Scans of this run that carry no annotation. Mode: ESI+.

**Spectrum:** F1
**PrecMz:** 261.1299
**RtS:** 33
n|mass|INTENSITY
1|261.130|999
2|136.061|283
3|136.931|83
4|185.076|80
5|148.057|79
6|162.051|59
7|179.949|56
8|171.005|52
9|137.105|51
10|170.918|51
//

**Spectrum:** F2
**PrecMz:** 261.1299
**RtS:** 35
n|mass|INTENSITY
1|261.130|999
2|242.146|157
3|132.100|147
4|136.062|134
5|178.073|95
6|250.880|93
7|197.136|76
8|137.064|71
9|129.103|67
10|130.067|66
//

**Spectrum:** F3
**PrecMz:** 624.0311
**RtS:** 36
n|mass|INTENSITY
1|622.029|999
2|540.004|108
3|477.988|45
4|558.014|38
5|393.969|27
6|455.985|26
7|475.991|26
8|624.030|19
9|413.975|19
10|331.952|18
//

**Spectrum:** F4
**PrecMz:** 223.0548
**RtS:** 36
n|mass|INTENSITY
1|186.088|999
2|185.081|626
3|108.066|585
4|149.022|294
5|107.059|288
6|120.079|207
7|221.057|144
8|121.079|141
9|170.067|141
10|103.055|137
//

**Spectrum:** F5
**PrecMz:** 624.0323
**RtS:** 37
n|mass|INTENSITY
1|622.029|999
2|540.004|117
3|477.988|45
4|558.015|34
5|393.969|24
6|475.991|23
7|455.987|21
8|624.031|20
9|415.972|17
10|413.975|17
//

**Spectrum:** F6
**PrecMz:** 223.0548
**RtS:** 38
n|mass|INTENSITY
1|185.082|999
2|186.088|719
3|108.067|340
4|187.092|316
5|107.060|302
6|149.023|198
7|169.061|171
8|120.080|170
9|221.058|154
10|223.053|145
//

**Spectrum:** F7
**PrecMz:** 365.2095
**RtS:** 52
n|mass|INTENSITY
1|262.141|999
2|157.096|940
3|147.111|824
4|333.173|714
5|185.165|647
6|141.101|629
7|129.102|566
8|185.092|538
9|284.126|476
10|285.129|354
//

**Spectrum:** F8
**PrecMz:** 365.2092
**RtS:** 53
n|mass|INTENSITY
1|333.174|999
2|185.163|858
3|157.097|854
4|147.110|829
5|262.138|805
6|169.096|737
7|141.102|724
8|185.092|669
9|284.125|663
10|129.103|579
//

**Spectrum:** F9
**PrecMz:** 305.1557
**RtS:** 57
n|mass|INTENSITY
1|305.158|999
2|185.084|178
3|230.147|114
4|222.074|101
5|232.972|96
6|239.159|93
7|140.040|92
8|217.893|81
9|300.870|81
10|107.089|80
//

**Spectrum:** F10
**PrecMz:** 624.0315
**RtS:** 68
n|mass|INTENSITY
1|622.029|999
2|540.004|127
3|477.987|43
4|558.015|38
5|393.970|30
6|475.992|26
7|455.985|23
8|624.032|22
9|413.975|19
10|415.970|17
//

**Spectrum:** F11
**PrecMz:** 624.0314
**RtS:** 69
n|mass|INTENSITY
1|622.029|999
2|540.004|134
3|477.987|47
4|558.015|40
5|393.969|33
6|475.993|26
7|413.975|24
8|415.971|23
9|624.030|22
10|455.986|20
//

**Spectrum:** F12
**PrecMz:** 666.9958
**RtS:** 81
n|mass|INTENSITY
1|622.025|999
2|623.026|153
3|540.001|152
4|624.028|49
5|415.970|47
6|541.011|35
7|254.152|34
8|602.021|32
9|520.005|29
10|393.971|27
//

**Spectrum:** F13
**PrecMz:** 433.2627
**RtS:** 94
n|mass|INTENSITY
1|173.127|999
2|233.151|211
3|251.072|190
4|321.124|178
5|128.109|163
6|110.072|139
7|278.105|131
8|249.097|122
9|329.179|107
10|130.091|105
//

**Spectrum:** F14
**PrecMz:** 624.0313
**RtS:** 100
n|mass|INTENSITY
1|622.029|999
2|540.004|111
3|477.987|40
4|558.014|40
5|393.968|28
6|475.992|28
7|455.985|24
8|624.032|21
9|415.971|20
10|331.952|19
//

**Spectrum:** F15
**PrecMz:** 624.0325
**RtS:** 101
n|mass|INTENSITY
1|622.029|999
2|540.005|112
3|477.988|53
4|558.014|39
5|393.970|31
6|475.992|27
7|624.031|23
8|455.986|23
9|413.975|18
10|331.952|16
//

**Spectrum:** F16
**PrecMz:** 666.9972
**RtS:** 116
n|mass|INTENSITY
1|622.026|999
2|623.027|229
3|540.002|186
4|477.991|74
5|393.980|43
6|602.008|43
7|622.121|39
8|558.020|32
9|449.173|28
10|475.995|28
//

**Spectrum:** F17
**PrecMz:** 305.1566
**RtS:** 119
n|mass|INTENSITY
1|305.155|999
2|136.061|185
3|172.005|141
4|206.075|131
5|189.874|124
6|105.072|123
7|189.031|123
8|145.102|119
9|265.079|119
10|109.872|114
//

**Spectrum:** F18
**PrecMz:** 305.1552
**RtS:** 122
n|mass|INTENSITY
1|305.154|999
2|121.120|121
3|119.086|108
4|139.093|101
5|234.912|94
6|93.889|91
7|148.038|91
8|136.061|87
9|236.107|87
10|170.008|85
//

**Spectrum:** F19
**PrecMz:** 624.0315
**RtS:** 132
n|mass|INTENSITY
1|622.028|999
2|540.004|110
3|477.987|46
4|558.014|41
5|393.969|29
6|475.991|28
7|455.985|21
8|624.033|19
9|413.975|19
10|541.005|18
//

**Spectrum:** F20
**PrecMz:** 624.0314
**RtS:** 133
n|mass|INTENSITY
1|622.029|999
2|540.005|116
3|477.988|45
4|558.014|38
5|393.969|32
6|475.992|28
7|624.031|23
8|413.975|22
9|455.986|21
10|331.953|18
//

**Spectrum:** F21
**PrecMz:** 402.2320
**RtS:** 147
n|mass|INTENSITY
1|115.959|999
2|127.049|895
3|172.071|822
4|169.097|397
5|144.075|336
6|226.119|329
7|133.970|291
8|155.045|289
9|316.991|285
10|247.930|261
//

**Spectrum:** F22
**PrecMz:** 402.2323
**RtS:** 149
n|mass|INTENSITY
1|115.958|999
2|172.071|541
3|133.970|341
4|231.167|324
5|155.044|290
6|274.924|240
7|117.955|222
8|269.930|199
9|271.928|199
10|183.114|198
//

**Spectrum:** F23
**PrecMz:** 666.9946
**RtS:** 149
n|mass|INTENSITY
1|622.026|999
2|540.001|177
3|623.027|174
4|602.022|82
5|558.007|66
6|622.120|56
7|624.027|55
8|628.974|53
9|477.994|52
10|475.991|51
//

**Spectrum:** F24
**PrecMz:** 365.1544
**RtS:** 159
n|mass|INTENSITY
1|365.153|999
2|339.222|157
3|187.143|145
4|281.118|142
5|205.074|133
6|197.056|127
7|211.940|121
8|159.076|116
9|272.906|115
10|167.120|113
//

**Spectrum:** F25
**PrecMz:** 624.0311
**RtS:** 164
n|mass|INTENSITY
1|622.029|999
2|540.004|108
3|477.988|47
4|558.014|35
5|393.969|31
6|455.985|27
7|475.992|27
8|624.031|18
9|415.971|17
10|413.975|17
//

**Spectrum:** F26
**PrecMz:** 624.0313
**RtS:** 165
n|mass|INTENSITY
1|622.028|999
2|540.005|112
3|477.987|52
4|558.014|37
5|475.992|32
6|455.985|27
7|393.969|26
8|624.031|20
9|331.952|20
10|415.970|18
//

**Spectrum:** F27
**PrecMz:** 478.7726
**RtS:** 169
n|mass|INTENSITY
1|217.117|999
2|226.117|604
3|198.122|390
4|136.076|319
5|119.050|288
6|129.101|274
7|175.117|252
8|240.132|231
9|253.101|231
10|219.125|226
//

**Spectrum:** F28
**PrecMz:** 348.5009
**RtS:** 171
n|mass|INTENSITY
1|120.079|999
2|139.086|930
3|110.070|896
4|136.063|896
5|213.091|680
6|237.146|663
7|291.147|637
8|160.073|629
9|145.021|620
10|79.928|594
//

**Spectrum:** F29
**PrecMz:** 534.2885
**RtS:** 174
n|mass|INTENSITY
1|532.286|999
2|175.118|578
3|110.070|374
4|133.062|359
5|534.292|321
6|157.061|296
7|185.127|292
8|287.136|268
9|136.058|247
10|209.103|247
//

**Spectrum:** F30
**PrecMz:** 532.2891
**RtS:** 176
n|mass|INTENSITY
1|532.286|999
2|175.117|211
3|229.130|205
4|173.126|163
5|158.090|161
6|287.139|157
7|342.214|140
8|146.063|136
9|174.055|119
10|479.272|117
//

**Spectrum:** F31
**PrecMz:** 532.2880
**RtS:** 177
n|mass|INTENSITY
1|532.291|999
2|175.118|379
3|229.129|359
4|110.070|266
5|158.091|227
6|173.127|198
7|287.141|184
8|133.060|169
9|157.132|154
10|241.128|150
//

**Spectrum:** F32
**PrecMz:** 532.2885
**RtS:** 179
n|mass|INTENSITY
1|532.289|999
2|175.116|516
3|229.126|386
4|129.101|192
5|157.132|173
6|287.143|141
7|226.115|135
8|174.054|123
9|342.216|123
10|204.136|122
//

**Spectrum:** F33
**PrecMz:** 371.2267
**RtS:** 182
n|mass|INTENSITY
1|133.086|999
2|177.113|356
3|120.079|334
4|110.070|328
5|134.088|250
6|289.123|248
7|229.918|231
8|89.056|211
9|175.117|203
10|299.172|196
//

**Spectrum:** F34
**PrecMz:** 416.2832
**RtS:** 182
n|mass|INTENSITY
1|129.100|999
2|119.046|482
3|226.116|443
4|213.087|433
5|199.104|420
6|101.070|317
7|133.085|301
8|110.071|278
9|136.074|266
10|341.191|245
//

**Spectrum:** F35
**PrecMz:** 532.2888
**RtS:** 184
n|mass|INTENSITY
1|532.289|999
2|229.128|401
3|175.118|397
4|287.142|169
5|114.065|132
6|110.070|127
7|174.055|122
8|104.051|114
9|181.107|111
10|158.092|103
//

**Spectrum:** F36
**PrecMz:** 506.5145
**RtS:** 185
n|mass|INTENSITY
1|213.088|999
2|226.155|925
3|129.102|747
4|284.123|733
5|201.122|704
6|341.191|567
7|110.069|530
8|187.070|511
9|204.134|397
10|127.049|384
//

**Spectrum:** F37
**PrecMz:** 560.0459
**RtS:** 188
n|mass|INTENSITY
1|129.101|999
2|155.082|745
3|227.102|588
4|171.113|555
5|258.144|531
6|201.067|483
7|169.094|470
8|173.125|396
9|240.131|396
10|268.127|348
//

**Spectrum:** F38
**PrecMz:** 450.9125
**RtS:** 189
n|mass|INTENSITY
1|156.075|999
2|129.101|588
3|228.132|463
4|186.085|424
5|110.070|359
6|158.091|346
7|212.099|324
8|257.123|322
9|171.113|307
10|181.108|305
//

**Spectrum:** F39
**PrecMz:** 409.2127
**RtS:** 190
n|mass|INTENSITY
1|110.071|999
2|170.060|732
3|159.093|721
4|129.102|638
5|132.079|421
6|169.134|356
7|183.149|329
8|214.119|320
9|120.082|299
10|311.169|285
//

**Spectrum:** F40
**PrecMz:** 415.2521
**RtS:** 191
n|mass|INTENSITY
1|136.075|999
2|133.087|483
3|129.101|481
4|155.080|268
5|193.094|260
6|192.100|237
7|177.112|205
8|137.080|175
9|181.140|164
10|156.082|157
//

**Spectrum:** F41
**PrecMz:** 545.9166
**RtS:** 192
n|mass|INTENSITY
1|110.071|999
2|133.060|456
3|129.100|426
4|189.085|383
5|217.081|284
6|484.198|263
7|227.102|257
8|241.079|239
9|234.121|236
10|531.266|231
//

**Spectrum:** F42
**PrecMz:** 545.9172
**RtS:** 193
n|mass|INTENSITY
1|110.070|999
2|217.082|464
3|227.099|406
4|133.060|400
5|199.107|349
6|251.150|339
7|129.102|319
8|171.077|258
9|189.085|231
10|102.053|204
//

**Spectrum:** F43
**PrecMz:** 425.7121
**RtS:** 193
n|mass|INTENSITY
1|136.074|999
2|159.092|544
3|256.139|391
4|268.138|378
5|175.118|273
6|404.221|260
7|230.120|242
8|130.064|238
9|129.062|232
10|227.111|230
//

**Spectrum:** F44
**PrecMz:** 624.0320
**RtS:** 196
n|mass|INTENSITY
1|622.029|999
2|540.004|107
3|477.987|46
4|558.014|37
5|393.969|30
6|475.992|29
7|455.985|28
8|624.031|22
9|413.975|20
10|331.953|19
//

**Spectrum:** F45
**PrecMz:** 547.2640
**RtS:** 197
n|mass|INTENSITY
1|129.102|999
2|227.102|958
3|199.107|806
4|377.142|478
5|224.105|386
6|183.146|383
7|136.075|294
8|381.178|294
9|110.069|280
10|201.090|267
//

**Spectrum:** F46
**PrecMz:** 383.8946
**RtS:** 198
n|mass|INTENSITY
1|110.070|999
2|171.148|681
3|209.103|462
4|284.170|417
5|186.087|393
6|129.102|370
7|257.122|357
8|143.116|280
9|136.084|272
10|212.103|270
//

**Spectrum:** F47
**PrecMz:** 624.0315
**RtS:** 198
n|mass|INTENSITY
1|622.029|999
2|540.004|121
3|477.987|44
4|558.015|41
5|393.969|26
6|475.992|24
7|455.985|22
8|624.030|19
9|413.975|16
10|415.970|16
//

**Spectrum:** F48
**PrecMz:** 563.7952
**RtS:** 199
n|mass|INTENSITY
1|129.102|999
2|155.080|649
3|227.103|635
4|258.143|576
5|199.106|511
6|326.166|383
7|250.117|370
8|312.151|364
9|169.098|355
10|173.074|325
//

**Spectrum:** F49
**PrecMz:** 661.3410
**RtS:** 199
n|mass|INTENSITY
1|227.100|999
2|485.270|539
3|268.126|484
4|408.231|410
5|326.165|404
6|155.082|390
7|485.774|357
8|486.266|348
9|197.127|343
10|129.100|293
//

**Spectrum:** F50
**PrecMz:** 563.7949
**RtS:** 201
n|mass|INTENSITY
1|227.101|999
2|129.101|955
3|258.144|931
4|155.080|669
5|199.109|596
6|427.162|582
7|526.228|492
8|201.124|490
9|173.127|458
10|197.128|434
//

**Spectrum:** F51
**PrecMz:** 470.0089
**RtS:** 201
n|mass|INTENSITY
1|110.070|999
2|120.079|709
3|129.102|565
4|209.104|454
5|181.108|430
6|364.121|418
7|166.063|381
8|130.085|379
9|249.104|360
10|266.164|352
//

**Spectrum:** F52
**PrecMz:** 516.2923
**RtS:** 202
n|mass|INTENSITY
1|312.153|999
2|225.123|799
3|330.162|728
4|129.103|599
5|110.070|512
6|383.194|504
7|243.133|464
8|201.123|434
9|147.114|413
10|367.211|355
//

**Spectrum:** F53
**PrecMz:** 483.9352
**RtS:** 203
n|mass|INTENSITY
1|481.260|999
2|110.070|918
3|129.102|632
4|482.262|543
5|171.147|472
6|156.076|454
7|266.159|381
8|120.081|290
9|228.133|270
10|136.075|226
//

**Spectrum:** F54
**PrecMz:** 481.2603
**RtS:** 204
n|mass|INTENSITY
1|481.260|999
2|171.148|105
3|110.071|82
4|156.075|59
5|266.160|56
6|228.133|55
7|129.102|42
8|186.085|39
9|209.101|34
10|319.137|31
//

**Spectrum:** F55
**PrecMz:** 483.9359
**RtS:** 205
n|mass|INTENSITY
1|481.261|999
2|482.263|535
3|110.071|532
4|171.148|415
5|156.075|314
6|129.102|243
7|186.086|219
8|228.134|213
9|266.160|172
10|199.143|154
//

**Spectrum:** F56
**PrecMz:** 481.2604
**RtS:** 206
n|mass|INTENSITY
1|481.260|999
2|171.149|115
3|110.071|106
4|156.076|104
5|186.087|57
6|266.159|56
7|129.101|49
8|228.133|46
9|257.122|42
10|319.138|41
//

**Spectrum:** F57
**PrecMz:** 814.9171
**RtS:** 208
n|mass|INTENSITY
1|456.206|999
2|814.913|879
3|286.138|859
4|226.154|815
5|471.326|796
6|578.310|651
7|246.179|644
8|355.159|597
9|284.123|588
10|373.168|529
//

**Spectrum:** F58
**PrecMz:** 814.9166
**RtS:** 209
n|mass|INTENSITY
1|226.154|999
2|814.917|999
3|471.326|960
4|286.138|906
5|456.205|855
6|355.158|808
7|773.431|707
8|171.076|605
9|284.123|594
10|373.169|585
//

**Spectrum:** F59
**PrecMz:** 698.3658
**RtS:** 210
n|mass|INTENSITY
1|251.147|999
2|223.151|789
3|110.069|773
4|352.192|348
5|698.367|342
6|290.153|336
7|129.100|271
8|252.151|236
9|145.093|175
10|173.090|170
//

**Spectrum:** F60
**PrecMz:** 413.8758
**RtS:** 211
n|mass|INTENSITY
1|110.069|999
2|129.100|791
3|209.098|760
4|157.058|704
5|175.067|553
6|251.146|413
7|192.072|342
8|223.151|327
9|143.115|310
10|348.161|278
//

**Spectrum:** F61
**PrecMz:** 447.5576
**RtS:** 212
n|mass|INTENSITY
1|110.069|999
2|157.058|871
3|129.100|693
4|209.099|416
5|175.068|376
6|251.145|270
7|223.151|244
8|192.074|210
9|181.105|200
10|203.063|193
//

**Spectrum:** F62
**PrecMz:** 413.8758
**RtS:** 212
n|mass|INTENSITY
1|110.069|999
2|129.100|879
3|209.099|720
4|157.059|648
5|192.072|303
6|115.047|266
7|166.057|257
8|223.151|255
9|143.114|249
10|203.063|218
//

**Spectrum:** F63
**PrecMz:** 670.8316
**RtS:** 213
n|mass|INTENSITY
1|129.099|999
2|260.083|819
3|305.175|450
4|203.062|390
5|343.155|342
6|251.142|280
7|553.263|251
8|110.069|234
9|230.069|229
10|157.057|216
//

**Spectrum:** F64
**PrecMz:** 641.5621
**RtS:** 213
n|mass|INTENSITY
1|129.099|999
2|216.131|696
3|315.198|657
4|226.116|547
5|297.184|426
6|227.098|393
7|199.105|362
8|198.119|340
9|155.078|300
10|256.163|296
//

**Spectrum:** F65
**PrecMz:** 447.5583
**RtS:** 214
n|mass|INTENSITY
1|129.100|999
2|110.070|778
3|209.099|462
4|223.150|460
5|157.058|431
6|181.105|364
7|175.067|294
8|143.113|292
9|115.049|276
10|322.180|237
//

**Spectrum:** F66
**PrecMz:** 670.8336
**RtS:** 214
n|mass|INTENSITY
1|129.100|999
2|670.829|237
3|260.082|211
4|345.173|154
5|553.263|125
6|175.073|124
7|226.152|124
8|110.068|121
9|199.109|117
10|129.065|112
//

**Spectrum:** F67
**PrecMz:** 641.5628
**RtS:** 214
n|mass|INTENSITY
1|129.099|999
2|216.130|864
3|315.197|680
4|226.114|524
5|199.104|403
6|198.119|391
7|256.160|315
8|227.099|304
9|297.186|283
10|498.258|253
//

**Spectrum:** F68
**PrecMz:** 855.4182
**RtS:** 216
n|mass|INTENSITY
1|216.130|999
2|315.198|521
3|226.116|518
4|129.099|498
5|498.260|400
6|297.187|338
7|611.335|246
8|306.993|201
9|198.121|199
10|377.137|179
//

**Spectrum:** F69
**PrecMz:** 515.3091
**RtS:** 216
n|mass|INTENSITY
1|199.177|999
2|226.114|987
3|110.069|739
4|227.169|491
5|136.074|452
6|289.143|394
7|129.101|382
8|215.100|379
9|120.078|351
10|172.068|347
//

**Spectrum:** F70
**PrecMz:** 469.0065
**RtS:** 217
n|mass|INTENSITY
1|110.071|999
2|131.081|499
3|133.060|442
4|209.103|393
5|159.076|237
6|251.150|233
7|181.107|232
8|173.127|200
9|169.134|199
10|129.100|185
//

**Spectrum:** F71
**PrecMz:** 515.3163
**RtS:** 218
n|mass|INTENSITY
1|199.180|999
2|136.075|581
3|226.118|511
4|110.070|509
5|346.157|488
6|209.101|473
7|227.174|467
8|289.149|397
9|129.101|372
10|286.135|338
//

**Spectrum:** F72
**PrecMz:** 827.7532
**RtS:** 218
n|mass|INTENSITY
1|129.102|999
2|226.118|278
3|244.128|204
4|240.134|182
5|213.087|157
6|183.149|138
7|344.127|107
8|313.187|98
9|217.081|93
10|187.071|87
//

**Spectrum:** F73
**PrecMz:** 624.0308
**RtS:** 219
n|mass|INTENSITY
1|622.029|999
2|540.004|129
3|129.102|53
4|477.988|47
5|558.015|43
6|393.968|31
7|475.992|25
8|455.986|22
9|624.032|21
10|413.975|20
//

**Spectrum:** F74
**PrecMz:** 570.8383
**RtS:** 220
n|mass|INTENSITY
1|186.085|999
2|203.139|690
3|129.102|578
4|240.132|488
5|177.102|471
6|157.132|458
7|239.149|366
8|156.010|362
9|356.229|324
10|325.186|321
//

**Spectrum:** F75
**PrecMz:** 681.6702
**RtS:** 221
n|mass|INTENSITY
1|159.091|999
2|129.099|333
3|110.071|331
4|175.117|227
5|186.122|211
6|209.100|172
7|130.066|165
8|187.086|148
9|622.027|135
10|158.059|123
//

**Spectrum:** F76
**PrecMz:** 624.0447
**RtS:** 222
n|mass|INTENSITY
1|622.042|999
2|540.016|104
3|477.998|43
4|558.025|41
5|476.001|30
6|393.977|27
7|455.996|24
8|624.045|19
9|331.959|19
10|541.016|19
//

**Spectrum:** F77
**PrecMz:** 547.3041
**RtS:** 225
n|mass|INTENSITY
1|175.117|999
2|129.102|593
3|136.075|509
4|213.085|509
5|235.118|490
6|284.123|465
7|158.089|424
8|166.060|380
9|110.070|377
10|363.206|373
//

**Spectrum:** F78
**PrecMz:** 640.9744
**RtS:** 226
n|mass|INTENSITY
1|110.070|999
2|145.095|845
3|133.059|728
4|187.142|695
5|227.102|671
6|173.091|645
7|359.155|582
8|100.076|477
9|199.107|477
10|213.085|411
//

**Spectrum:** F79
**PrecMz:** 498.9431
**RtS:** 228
n|mass|INTENSITY
1|237.134|999
2|166.060|474
3|350.218|373
4|110.071|366
5|220.107|328
6|132.101|304
7|209.139|295
8|227.102|202
9|251.149|198
10|129.101|180
//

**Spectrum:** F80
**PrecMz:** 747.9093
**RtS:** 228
n|mass|INTENSITY
1|237.133|999
2|350.217|515
3|166.060|371
4|451.264|231
5|220.108|187
6|747.911|174
7|238.135|170
8|209.139|165
9|251.149|124
10|352.199|122
//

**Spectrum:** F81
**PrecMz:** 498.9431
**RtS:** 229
n|mass|INTENSITY
1|237.134|999
2|166.060|542
3|110.071|364
4|220.107|359
5|350.218|349
6|132.101|312
7|209.139|267
8|227.101|236
9|129.101|203
10|451.265|196
//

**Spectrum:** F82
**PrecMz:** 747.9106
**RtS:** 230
n|mass|INTENSITY
1|237.133|999
2|350.218|476
3|166.060|471
4|220.106|249
5|209.138|236
6|451.265|220
7|747.913|194
8|129.102|140
9|110.071|135
10|238.135|130
//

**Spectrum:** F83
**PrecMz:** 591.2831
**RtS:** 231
n|mass|INTENSITY
1|308.170|999
2|212.102|665
3|110.070|586
4|407.238|353
5|238.118|352
6|467.185|243
7|203.136|212
8|167.079|206
9|209.138|187
10|237.133|179
//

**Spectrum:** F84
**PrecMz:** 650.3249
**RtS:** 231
n|mass|INTENSITY
1|209.090|999
2|156.075|882
3|120.079|750
4|356.139|691
5|181.095|604
6|456.711|558
7|452.214|461
8|129.101|415
9|110.069|397
10|212.138|391
//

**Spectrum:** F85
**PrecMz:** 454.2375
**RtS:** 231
n|mass|INTENSITY
1|280.139|999
2|156.076|946
3|110.070|900
4|120.080|691
5|169.096|480
6|141.101|354
7|262.130|248
8|255.144|226
9|393.222|210
10|281.141|197
//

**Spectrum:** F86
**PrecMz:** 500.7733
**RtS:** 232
n|mass|INTENSITY
1|237.133|999
2|227.100|450
3|110.070|406
4|129.101|390
5|220.106|329
6|132.100|318
7|209.139|308
8|251.148|304
9|201.123|275
10|183.113|255
//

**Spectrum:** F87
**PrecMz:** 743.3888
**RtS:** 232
n|mass|INTENSITY
1|129.101|999
2|725.390|836
3|492.279|800
4|363.198|624
5|237.122|447
6|136.074|429
7|227.103|372
8|726.399|365
9|155.080|356
10|393.211|348
//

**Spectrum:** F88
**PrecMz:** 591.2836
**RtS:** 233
n|mass|INTENSITY
1|308.170|999
2|110.071|785
3|212.100|765
4|238.120|548
5|407.239|509
6|397.207|462
7|209.104|445
8|283.143|438
9|467.186|406
10|203.137|390
//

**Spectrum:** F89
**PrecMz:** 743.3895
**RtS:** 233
n|mass|INTENSITY
1|129.101|999
2|492.279|829
3|725.389|829
4|136.075|584
5|628.343|383
6|474.270|366
7|363.197|358
8|155.081|344
9|227.103|309
10|726.396|234
//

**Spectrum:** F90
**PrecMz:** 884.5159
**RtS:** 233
n|mass|INTENSITY
1|884.516|999
2|327.201|933
3|682.386|830
4|795.470|505
5|398.238|490
6|497.306|401
7|426.267|385
8|299.170|379
9|228.133|370
10|398.269|365
//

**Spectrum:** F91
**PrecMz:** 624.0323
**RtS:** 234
n|mass|INTENSITY
1|622.029|999
2|540.005|115
3|477.988|44
4|558.014|39
5|393.968|30
6|455.985|28
7|475.992|26
8|624.031|21
9|413.976|17
10|331.953|15
//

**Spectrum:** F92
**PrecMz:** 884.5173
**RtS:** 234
n|mass|INTENSITY
1|682.384|999
2|884.517|916
3|327.201|876
4|398.235|535
5|795.472|463
6|228.133|440
7|426.269|424
8|299.170|375
9|257.122|374
10|611.349|345
//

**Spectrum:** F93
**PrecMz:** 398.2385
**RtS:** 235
n|mass|INTENSITY
1|115.958|999
2|129.100|463
3|133.969|424
4|110.074|288
5|120.079|283
6|229.114|231
7|257.934|205
8|209.138|198
9|155.081|187
10|373.956|187
//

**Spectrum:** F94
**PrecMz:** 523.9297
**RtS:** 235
n|mass|INTENSITY
1|110.071|999
2|120.080|656
3|136.074|591
4|130.085|499
5|235.117|462
6|257.139|364
7|171.151|325
8|129.101|324
9|212.115|290
10|237.134|236
//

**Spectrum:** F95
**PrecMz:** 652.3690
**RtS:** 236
n|mass|INTENSITY
1|136.076|999
2|186.085|857
3|129.101|726
4|292.129|547
5|516.286|519
6|157.131|510
7|515.789|508
8|240.132|480
9|203.138|474
10|158.092|437
//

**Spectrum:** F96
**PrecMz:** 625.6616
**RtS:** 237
n|mass|INTENSITY
1|623.030|999
2|622.027|623
3|624.031|230
4|280.139|193
5|540.003|125
6|541.007|117
7|110.071|112
8|478.989|64
9|477.988|62
10|393.222|53
//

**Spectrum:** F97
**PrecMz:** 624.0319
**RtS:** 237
n|mass|INTENSITY
1|622.029|999
2|540.004|109
3|477.987|43
4|558.014|34
5|475.992|27
6|393.968|26
7|455.987|21
8|280.138|20
9|413.974|19
10|624.031|18
//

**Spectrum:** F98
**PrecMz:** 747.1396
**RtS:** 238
n|mass|INTENSITY
1|740.390|999
2|129.102|842
3|492.281|746
4|370.699|604
5|741.391|466
6|393.212|344
7|586.317|339
8|643.334|306
9|155.081|304
10|136.073|301
//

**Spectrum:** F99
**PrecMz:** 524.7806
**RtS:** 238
n|mass|INTENSITY
1|136.075|999
2|171.148|775
3|199.143|504
4|344.182|307
5|125.070|261
6|256.142|228
7|175.119|216
8|344.683|212
9|159.091|209
10|404.224|201
//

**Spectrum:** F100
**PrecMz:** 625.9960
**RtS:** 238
n|mass|INTENSITY
1|623.030|999
2|624.032|346
3|622.027|237
4|280.140|174
5|110.071|124
6|541.005|115
7|393.217|78
8|540.002|73
9|169.097|71
10|542.012|69
//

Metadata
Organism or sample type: Homo sapiens
Instrument: maXis
Study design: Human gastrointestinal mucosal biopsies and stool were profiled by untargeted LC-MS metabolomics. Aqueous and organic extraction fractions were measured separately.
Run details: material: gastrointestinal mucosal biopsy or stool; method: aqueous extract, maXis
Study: Human dataset
